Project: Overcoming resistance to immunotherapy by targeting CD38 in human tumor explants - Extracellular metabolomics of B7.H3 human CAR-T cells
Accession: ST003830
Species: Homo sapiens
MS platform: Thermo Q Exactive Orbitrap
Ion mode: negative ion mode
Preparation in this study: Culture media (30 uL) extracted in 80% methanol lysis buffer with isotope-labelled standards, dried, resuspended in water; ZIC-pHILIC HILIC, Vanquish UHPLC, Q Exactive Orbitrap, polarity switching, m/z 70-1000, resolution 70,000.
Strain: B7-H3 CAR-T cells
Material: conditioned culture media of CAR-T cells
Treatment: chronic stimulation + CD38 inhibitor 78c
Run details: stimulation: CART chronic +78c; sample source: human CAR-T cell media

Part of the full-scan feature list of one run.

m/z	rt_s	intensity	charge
105.019	841	1.6e5	-
173.090	841	1.5e5	-
717.423	842	9.0e5	-
385.171	842	5.7e5	-
173.093	842	5.0e5	-
739.405	842	3.7e5	1
891.535	842	3.6e5	-
697.446	842	2.8e5	-
173.112	843	9.7e5	-
173.110	843	8.5e5	-
173.164	843	2.5e5	-
619.305	843	2.4e5	1
355.055	843	2.0e5	-
173.042	843	2.0e5	-
173.118	843	1.8e5	-
733.396	843	1.5e5	-
557.304	845	1.8e5	1
370.202	846	7.5e5	-
169.098	846	4.5e5	1
211.060	846	4.2e5	-
718.426	846	3.0e5	1
132.079	846	2.2e5	-
138.093	846	2.2e5	-
147.029	846	2.1e5	-
369.187	846	1.8e5	-
271.080	846	1.8e5	-
445.192	846	1.6e5	-
132.086	847	1.6e6	1
183.112	847	1.3e6	-
94.993	847	2.9e5	-
531.335	847	2.4e5	-
196.089	847	2.4e5	-
913.516	847	1.9e5	-
96.985	847	1.9e5	-
892.538	847	1.8e5	-
705.449	847	1.5e5	-
130.087	848	9.3e5	1
869.554	848	4.2e5	1
117.036	848	2.2e5	-
543.309	849	8.2e5	1
251.093	849	2.5e5	-
213.084	850	2.5e5	-
581.265	850	2.3e5	-
173.044	850	1.8e5	-
281.150	851	1.7e5	-
131.077	853	1.7e5	-
130.087	854	8.7e5	-
74.025	854	1.6e5	-
147.030	855	2.8e5	-
105.019	855	1.6e5	-
173.957	856	1.2e6	1
116.928	856	1.1e6	-
95.980	856	9.4e5	-
391.179	856	7.2e5	-
155.947	856	3.7e5	1
233.924	856	3.2e5	1
407.153	856	1.5e5	-
174.954	858	7.5e5	-
413.161	858	1.7e5	-
251.052	858	1.5e5	-
235.078	860	7.2e5	1
156.944	860	2.3e5	-
234.921	860	2.3e5	-
76.970	861	1.1e6	-
96.977	861	6.3e5	-
235.953	861	3.2e5	-
313.930	862	3.6e5	-
301.050	862	3.6e5	1
94.993	862	3.3e5	-
128.035	863	1.5e6	-
101.024	867	1.3e6	-
96.977	867	6.1e5	-
208.934	867	5.2e5	-
286.911	867	2.4e5	-
210.931	868	2.2e5	-
347.025	869	5.6e5	1
272.992	870	1.9e5	-
187.120	871	5.4e5	1
95.980	875	8.9e5	-
310.902	875	6.3e5	-
292.891	875	5.8e5	-
117.036	875	1.5e5	-
311.901	875	1.4e5	-
191.019	876	1.6e6	-
116.983	876	1.8e5	-
130.087	878	6.6e5	-
196.976	878	2.2e5	-
96.977	881	5.6e5	-
313.003	881	1.6e5	-
100.985	882	8.2e5	-
288.949	882	1.5e5	-
197.957	883	2.6e5	-
435.045	884	4.9e5	1
198.954	885	9.6e5	-
192.911	885	8.3e5	-
274.880	885	5.2e5	-
273.882	887	1.3e6	-
350.860	887	1.3e6	1
196.903	887	7.0e5	-
94.993	887	3.5e5	-
